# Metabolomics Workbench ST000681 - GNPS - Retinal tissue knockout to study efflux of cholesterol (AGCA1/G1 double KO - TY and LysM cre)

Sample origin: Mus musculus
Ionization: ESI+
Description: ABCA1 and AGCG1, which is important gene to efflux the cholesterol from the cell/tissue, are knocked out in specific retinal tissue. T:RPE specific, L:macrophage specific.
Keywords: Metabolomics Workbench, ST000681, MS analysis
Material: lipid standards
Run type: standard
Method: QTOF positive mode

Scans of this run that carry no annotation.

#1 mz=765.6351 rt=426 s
(184.0727, 695)
(185.0757, 206)
(186.0768, 102)
(580.5374, 204)
(763.6060, 1000)

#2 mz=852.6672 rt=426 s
(184.0732, 52)
(301.1396, 64)
(574.5177, 1000)
(580.5396, 56)
(763.6058, 64)
(765.6120, 718)
(852.6711, 263)

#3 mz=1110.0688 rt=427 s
(557.5364, 23)
(558.5425, 567)
(559.5468, 13)
(574.5172, 217)
(765.6095, 61)
(852.6689, 58)
(1110.0721, 1000)

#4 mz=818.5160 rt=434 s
(463.2142, 40)
(488.2451, 24)
(715.4581, 176)
(758.5027, 1000)
(776.5146, 89)
(818.5242, 469)

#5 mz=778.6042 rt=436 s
(164.0073, 25)
(579.5358, 223)
(601.5171, 125)
(699.4958, 133)
(720.5558, 75)
(742.5389, 1000)
(778.6091, 266)

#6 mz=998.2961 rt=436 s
(355.0687, 49)
(371.1022, 69)
(429.0869, 38)
(445.1235, 42)
(503.1065, 21)
(579.5353, 426)
(601.5130, 75)
(699.4962, 100)
(720.5565, 242)
(742.5309, 1000)
(743.6271, 33)
(778.6093, 690)
(998.2912, 320)

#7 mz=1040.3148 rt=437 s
(355.0668, 81)
(371.0999, 139)
(429.0896, 128)
(445.1269, 120)
(579.5338, 505)
(699.4925, 64)
(720.5553, 263)
(742.5358, 1000)
(778.6156, 885)
(963.2600, 68)
(998.2931, 906)
(998.5022, 97)
(998.6272, 81)
(1040.3116, 546)

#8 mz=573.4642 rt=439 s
(59.0624, 204)
(295.1362, 12)
(295.1796, 11)
(301.1426, 10)
(355.2856, 19)
(356.2829, 33)
(384.3251, 11)
(412.3592, 17)
(426.3315, 30)
(440.3824, 15)
(538.4883, 6)
(556.3899, 17)
(556.4214, 10)
(573.4656, 1000)

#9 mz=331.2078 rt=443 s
(59.0630, 30)
(91.0572, 42)
(98.9825, 22)
(132.1365, 72)
(149.0241, 159)
(150.0240, 105)
(206.0853, 38)
(271.1518, 469)
(293.1257, 23)
(293.1591, 30)
(293.1998, 57)
(293.2422, 64)
(314.1325, 59)
(331.2124, 1000)

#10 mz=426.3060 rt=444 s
(87.0453, 30)
(101.0589, 77)
(149.0218, 1000)
(167.0331, 88)
(217.1423, 47)
(279.1571, 108)
(331.2157, 39)
(337.2101, 35)
(351.2375, 34)
(382.2708, 55)
(391.2856, 392)
(396.2571, 280)
(409.2834, 73)
(426.3026, 152)

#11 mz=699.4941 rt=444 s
(233.1722, 46)
(391.2840, 159)
(396.2571, 67)
(409.2754, 46)
(453.3054, 81)
(470.3418, 144)
(483.3473, 124)
(500.3833, 178)
(511.3506, 57)
(528.3741, 110)
(579.5198, 81)
(579.5503, 90)
(601.5158, 189)
(699.4867, 1000)

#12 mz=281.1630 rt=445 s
(121.0279, 32)
(122.0330, 33)
(123.0349, 27)
(149.0231, 1000)
(150.0256, 595)
(151.0280, 790)
(206.0890, 36)
(207.0925, 120)
(281.1648, 74)

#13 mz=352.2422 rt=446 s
(74.0980, 219)
(115.0764, 28)
(149.0233, 131)
(205.0855, 33)
(301.1406, 1000)
(313.1560, 47)

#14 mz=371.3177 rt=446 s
(59.0615, 246)
(129.0509, 64)
(219.0612, 55)
(279.0976, 122)
(301.1422, 1000)
(313.1436, 55)
(352.2349, 203)
(352.2661, 58)
(352.3193, 59)
(352.3524, 240)
(354.3928, 29)
(366.1748, 30)
(366.2136, 101)
(366.2649, 831)

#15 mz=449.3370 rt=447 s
(59.0624, 932)
(301.1393, 79)
(366.2601, 26)
(367.2705, 57)
(384.3303, 21)
(410.2799, 51)
(413.2671, 1000)
(429.2352, 57)
(429.2545, 35)
(449.3370, 272)

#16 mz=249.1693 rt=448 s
(57.0378, 131)
(59.0510, 198)
(118.1148, 45)
(124.0866, 163)
(128.9522, 95)
(132.1372, 1000)
(150.1029, 26)
(166.1381, 529)
(193.1221, 367)
(231.1627, 63)

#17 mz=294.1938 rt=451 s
(59.0504, 23)
(87.0457, 20)
(115.0744, 29)
(161.0950, 131)
(203.1054, 62)
(221.1169, 93)
(256.2622, 22)
(273.1672, 1000)
(277.1779, 76)
(294.1910, 148)

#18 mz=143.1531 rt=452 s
(55.0209, 32)
(55.0556, 14)
(59.0619, 190)
(60.0460, 36)
(84.0830, 57)
(101.1059, 48)
(101.1168, 15)
(125.1101, 22)
(143.1535, 1000)

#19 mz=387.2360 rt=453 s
(143.1167, 111)
(143.1532, 544)
(173.1144, 64)
(173.1258, 64)
(203.1187, 92)
(279.1865, 81)
(289.1973, 209)
(307.2079, 289)
(324.2018, 237)
(324.2215, 143)
(324.2403, 294)
(324.3165, 143)
(324.3306, 176)
(387.2363, 1000)

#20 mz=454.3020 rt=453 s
(101.0616, 168)
(143.1556, 219)
(175.1309, 100)
(279.1694, 98)
(287.1364, 119)
(307.2111, 288)
(324.1974, 147)
(324.2391, 214)
(324.3157, 118)
(324.3386, 125)
(387.1979, 310)
(387.2313, 1000)
(413.2663, 840)
(454.2966, 667)

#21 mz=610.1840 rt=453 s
(299.0635, 26)
(301.1400, 981)
(307.2101, 45)
(324.2355, 29)
(324.3241, 31)
(355.0661, 130)
(387.2366, 111)
(413.2644, 185)
(454.2583, 36)
(454.2961, 86)
(454.3182, 30)
(579.2934, 103)
(579.5309, 1000)
(610.1833, 197)

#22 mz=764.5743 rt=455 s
(101.1078, 9)
(102.1279, 111)
(551.3294, 9)
(579.5336, 180)
(607.3917, 13)
(663.4514, 47)
(750.5591, 326)
(762.1357, 7)
(764.5704, 1000)

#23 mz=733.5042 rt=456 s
(71.0620, 52)
(331.2097, 220)
(603.5183, 29)
(701.4064, 1000)
(701.5049, 112)
(701.5712, 24)
(733.5076, 236)

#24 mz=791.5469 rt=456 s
(87.0561, 26)
(129.1021, 237)
(184.0730, 1000)
(185.0765, 141)
(331.2113, 105)
(701.4139, 715)
(701.5114, 67)
(733.5125, 384)
(791.5438, 215)

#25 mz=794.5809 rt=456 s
(132.1383, 221)
(184.0732, 109)
(701.4118, 50)
(733.5044, 20)
(791.5544, 48)
(791.6402, 1000)
(794.5872, 243)

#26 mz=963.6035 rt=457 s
(132.1384, 51)
(301.1424, 72)
(685.4370, 1000)
(701.4179, 37)
(791.5439, 28)
(791.6359, 880)
(794.5837, 495)
(963.5912, 642)

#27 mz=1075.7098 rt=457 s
(355.0716, 42)
(356.0709, 31)
(357.0690, 45)
(371.1008, 36)
(373.1003, 47)
(413.2663, 59)
(431.0897, 32)
(447.1209, 33)
(685.4381, 1000)
(791.6378, 248)
(794.5892, 119)
(963.5905, 361)
(1041.2762, 64)
(1075.7139, 407)

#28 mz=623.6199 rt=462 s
(59.0616, 30)
(264.2689, 90)
(282.2742, 24)
(301.1417, 96)
(302.1430, 75)
(384.3198, 34)
(385.3316, 23)
(478.3926, 83)
(492.4102, 41)
(562.5561, 246)
(580.5409, 286)
(602.4240, 58)
(602.5473, 1000)
(623.6260, 50)

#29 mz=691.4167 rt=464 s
(301.1410, 356)
(413.2663, 1000)
(691.4196, 234)

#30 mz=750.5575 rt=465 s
(88.1125, 67)
(607.5666, 207)
(608.5691, 10)
(609.5714, 83)
(748.5837, 134)
(750.5615, 1000)
